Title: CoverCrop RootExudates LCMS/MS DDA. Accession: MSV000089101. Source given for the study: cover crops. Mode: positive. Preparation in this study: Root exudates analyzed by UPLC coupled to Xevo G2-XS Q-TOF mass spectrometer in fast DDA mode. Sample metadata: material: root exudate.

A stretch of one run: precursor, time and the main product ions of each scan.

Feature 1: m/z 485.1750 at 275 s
158.0956 (24)
175.1183 (67)
323.1367 (28)
348.1002 (26)
369.2492 (100)
370.2609 (24)
449.3218 (24)
450.3145 (25)
467.3238 (94)
467.3390 (26)

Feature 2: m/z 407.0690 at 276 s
149.0236 (30)
162.0612 (16)
176.1064 (19)
193.0480 (100)
193.0652 (19)
207.0760 (25)
215.0295 (56)
215.0413 (35)
371.1999 (24)
385.1685 (25)

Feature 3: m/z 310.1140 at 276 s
120.0209 (3)
146.0233 (2)
150.0191 (12)
163.0268 (17)
191.0209 (10)
228.0659 (100)
229.0694 (7)

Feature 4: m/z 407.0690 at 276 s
149.0236 (18)
193.0501 (75)
198.0334 (15)
215.0322 (100)
216.0487 (33)
275.2286 (37)
302.3530 (20)
319.1683 (22)
325.1828 (20)
361.1458 (23)

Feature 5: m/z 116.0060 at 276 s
66.0435 (11)
75.0142 (15)
89.0403 (100)
90.0370 (12)
90.0488 (66)
91.0550 (49)

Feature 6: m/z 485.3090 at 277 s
116.0718 (11)
158.0959 (60)
175.1169 (21)
264.1736 (13)
369.2520 (100)
370.2543 (16)
449.3135 (24)
450.3113 (13)
467.3220 (81)
468.3385 (11)

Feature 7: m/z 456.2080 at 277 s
89.0625 (4)
103.0619 (4)
104.1084 (35)
124.9961 (5)
125.0087 (3)
161.0998 (3)
184.0746 (100)
185.0777 (4)
333.0230 (3)
438.2178 (4)

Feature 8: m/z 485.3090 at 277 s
115.0886 (15)
158.0925 (51)
158.1010 (13)
175.1199 (26)
352.2233 (16)
369.2524 (100)
449.3165 (34)
467.3116 (29)
467.3266 (67)
468.3256 (32)

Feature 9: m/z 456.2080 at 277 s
86.0985 (4)
87.0430 (4)
97.0707 (5)
104.1093 (39)
184.0743 (100)
185.0811 (5)
371.0432 (4)
420.2398 (5)
438.2332 (8)
456.2042 (4)

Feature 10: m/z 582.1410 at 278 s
163.1271 (13)
214.0463 (9)
305.1013 (28)
347.6770 (9)
358.0907 (100)
359.0822 (9)
359.0974 (13)
376.1403 (12)
436.7755 (12)
531.8815 (9)

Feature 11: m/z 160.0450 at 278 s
103.0584 (36)
105.0731 (35)
115.0515 (27)
115.0611 (33)
117.0522 (34)
117.0585 (100)
127.0586 (28)
128.0501 (33)
129.0558 (30)
145.0518 (29)

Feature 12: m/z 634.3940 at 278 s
89.0441 (14)
89.0568 (16)
89.0623 (16)
133.0888 (100)
177.1131 (21)
299.1401 (11)
358.6783 (14)
412.2823 (10)
473.1176 (17)
574.3981 (21)

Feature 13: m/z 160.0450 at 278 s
89.0407 (27)
90.0450 (21)
102.0458 (15)
105.0705 (19)
117.0563 (100)
117.0632 (40)
128.0491 (15)
129.0553 (17)
131.0475 (14)
145.0513 (17)

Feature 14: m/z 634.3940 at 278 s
89.0620 (20)
133.0857 (100)
134.0886 (12)
177.1122 (27)
221.1422 (15)
298.0881 (14)
306.1195 (23)
387.1223 (21)
599.3206 (14)
619.2488 (14)

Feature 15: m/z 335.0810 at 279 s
91.0556 (23)
98.1007 (15)
146.0572 (32)
146.0683 (14)
173.0713 (13)
208.1631 (14)
215.0549 (100)
219.1116 (13)
222.2008 (15)
244.2268 (18)

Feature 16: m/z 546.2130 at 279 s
109.0340 (16)
110.0660 (11)
114.0545 (59)
145.0542 (19)
156.0672 (16)
174.0794 (44)
254.1051 (9)
300.1115 (100)
301.1133 (11)
318.1206 (45)

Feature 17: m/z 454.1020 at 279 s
112.1126 (17)
149.0243 (54)
156.0669 (25)
186.0535 (33)
187.0587 (17)
200.0901 (25)
200.1017 (14)
214.0534 (19)
241.1919 (100)
331.0239 (23)

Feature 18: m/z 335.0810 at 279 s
123.0861 (16)
146.0577 (14)
146.0638 (18)
146.0762 (13)
207.0224 (15)
215.0422 (19)
215.0558 (100)
220.0868 (13)
289.1553 (13)
318.2429 (15)

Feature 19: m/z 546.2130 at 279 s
110.0587 (10)
114.0545 (74)
114.0600 (27)
127.0383 (18)
145.0473 (16)
174.0785 (16)
300.1019 (33)
300.1141 (100)
301.1120 (12)
318.1203 (34)

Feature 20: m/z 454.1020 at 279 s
149.0233 (63)
156.0642 (40)
163.0602 (26)
186.0519 (28)
186.0604 (34)
200.0905 (24)
214.0553 (20)
214.1471 (38)
241.1868 (100)
241.1972 (64)

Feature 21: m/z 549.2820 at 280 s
104.1148 (39)
135.0801 (29)
221.0717 (35)
263.1836 (63)
346.1629 (36)
364.2483 (34)
408.2215 (59)
409.2282 (70)
409.2434 (100)
440.2587 (32)

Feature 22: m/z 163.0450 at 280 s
77.0356 (27)
77.0402 (19)
79.0572 (18)
91.0501 (31)
91.0557 (100)
115.0558 (36)
116.0557 (36)
118.0629 (17)
135.0774 (24)
147.0521 (17)

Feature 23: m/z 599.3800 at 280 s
149.0296 (60)
184.0955 (53)
210.1552 (71)
242.1452 (72)
266.0705 (69)
305.1067 (71)
355.2135 (71)
404.0961 (62)
581.3857 (100)
581.4039 (84)

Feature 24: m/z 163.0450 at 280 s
89.0489 (13)
91.0545 (100)
93.0710 (15)
105.0697 (29)
107.0763 (27)
107.0850 (17)
115.0531 (21)
115.0589 (20)
120.0631 (12)
130.0721 (11)

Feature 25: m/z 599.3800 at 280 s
114.0899 (69)
210.1503 (100)
227.1842 (67)
228.1603 (69)
358.2779 (68)
362.4057 (57)
437.3204 (72)
468.3033 (45)
478.2170 (72)
581.3932 (94)

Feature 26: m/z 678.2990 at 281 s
173.1064 (34)
207.0736 (30)
270.1050 (33)
425.2433 (55)
510.7079 (100)
527.1325 (44)
552.4586 (32)
584.6361 (87)
618.7093 (30)
644.2598 (54)

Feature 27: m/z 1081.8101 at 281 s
263.1065 (19)
280.1351 (26)
747.4100 (26)
1026.4503 (21)
1043.8081 (19)
1067.8114 (22)
1075.7910 (35)
1076.1246 (45)
1076.4602 (100)
1076.7639 (35)

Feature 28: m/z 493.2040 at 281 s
152.0511 (79)
152.0634 (82)
160.0823 (68)
207.0707 (100)
208.0759 (92)
246.0976 (76)
287.1648 (66)
347.2122 (66)
382.2168 (92)
435.2115 (92)

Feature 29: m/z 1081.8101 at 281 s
280.1259 (42)
989.0916 (40)
1027.0913 (87)
1067.8105 (40)
1075.7841 (79)
1076.1036 (85)
1076.1503 (52)
1076.4387 (47)
1076.4723 (67)
1076.7866 (100)

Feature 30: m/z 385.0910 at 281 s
135.0427 (25)
145.0730 (18)
179.0313 (100)
222.0944 (18)
269.1319 (17)
281.1367 (22)
286.1666 (24)
304.1590 (30)
323.2454 (16)
328.1862 (16)
